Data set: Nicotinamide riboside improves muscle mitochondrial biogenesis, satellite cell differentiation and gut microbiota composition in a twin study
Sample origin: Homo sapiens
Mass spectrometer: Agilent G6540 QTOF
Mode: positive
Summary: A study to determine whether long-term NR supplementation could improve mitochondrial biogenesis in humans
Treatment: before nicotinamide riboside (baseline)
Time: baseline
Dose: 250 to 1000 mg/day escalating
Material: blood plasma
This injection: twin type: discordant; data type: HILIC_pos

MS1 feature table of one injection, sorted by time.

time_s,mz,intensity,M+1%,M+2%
675,169.086,5.2e2,-,-
675,283.177,8.3e2,-,-
675,124.039,5.2e2,-,-
675,240.195,4.6e2,-,-
676,227.175,1.6e3,-,-
676,209.163,8.7e2,-,-
676,300.203,8.3e2,-,-
676,311.186,5.0e2,-,-
676,123.055,4.9e2,-,-
676,136.051,9.5e2,-,-
676,659.513,6.6e2,-,-
676,134.096,4.6e2,-,-
676,112.039,4.5e2,-,-
676,440.373,4.2e2,-,-
676,572.435,4.2e2,-,-
676,121.089,4.0e2,-,-
677,243.208,9.1e2,-,-
677,422.347,6.5e2,-,-
677,237.234,6.4e2,-,-
677,732.539,5.3e2,-,-
677,167.154,4.7e2,-,-
677,711.208,4.6e2,-,-
678,256.177,8.3e2,-,-
678,585.477,6.6e2,-,-
678,716.547,4.2e2,-,-
678,335.278,4.2e2,-,-
678,295.224,4.0e2,-,-
678,708.503,3.9e2,-,-
678,476.307,7.8e2,-,-
678,396.358,6.2e2,-,-
678,272.260,5.9e2,-,-
678,223.990,5.3e2,-,-
678,297.246,4.7e2,-,-
679,381.340,9.4e2,-,-
679,208.170,6.3e2,-,-
679,157.169,6.2e2,-,-
679,255.206,4.3e2,-,-
679,484.405,4.3e2,-,-
679,668.618,4.2e2,-,-
679,199.129,1.5e3,-,-
679,391.343,8.1e2,-,-
679,178.160,6.5e2,-,-
679,149.023,4.0e2,-,-
680,440.383,6.2e2,-,-
680,364.310,6.0e2,-,-
680,383.401,4.7e2,-,-
680,124.039,4.4e2,-,-
680,430.389,4.1e2,-,-
681,251.184,8.5e2,-,-
681,566.569,7.1e2,-,-
681,319.283,6.2e2,-,-
681,234.097,5.1e2,-,-
681,402.359,6.2e2,-,-
682,168.123,1.1e3,-,-
682,209.166,6.8e2,-,-
682,520.333,4.8e2,-,-
682,173.128,4.0e2,-,-
682,234.099,6.6e2,-,-
682,498.401,5.5e2,-,-
682,272.258,5.3e2,-,-
682,280.239,4.0e2,-,-
684,326.201,4.7e2,-,-
684,366.322,4.4e2,-,-
684,121.087,6.4e2,-,-
684,429.341,6.2e2,-,-
684,645.496,5.6e2,-,-
684,112.040,5.2e2,-,-
684,223.153,5.0e2,-,-
684,758.570,4.9e2,-,-
684,484.344,4.1e2,-,-
685,378.322,9.3e2,-,-
685,133.078,6.4e2,-,-
685,206.137,6.2e2,-,-
685,200.165,5.9e2,-,-
685,283.282,4.8e2,-,-
685,171.101,4.0e2,-,-
686,243.134,8.4e2,-,-
686,676.679,5.2e2,-,-
686,124.039,4.9e2,-,-
686,484.407,4.4e2,-,-
686,407.336,4.3e2,-,-
686,206.190,6.6e2,-,-
686,138.102,4.7e2,-,-
686,268.228,4.3e2,-,-
687,139.050,1.7e3,-,-
687,391.340,7.0e2,-,-
687,364.306,6.4e2,-,-
687,209.165,6.8e2,-,-
687,528.423,5.1e2,-,-
687,356.077,4.7e2,-,-
687,172.097,4.1e2,-,-
688,277.199,7.8e2,-,-
688,288.253,6.2e2,-,-
689,322.284,9.7e2,-,-
689,283.174,5.9e2,-,-
689,240.196,5.3e2,-,-
689,395.167,5.1e2,-,-
689,572.457,4.5e2,-,-
689,290.285,5.8e2,-,-
689,585.473,5.0e2,-,-
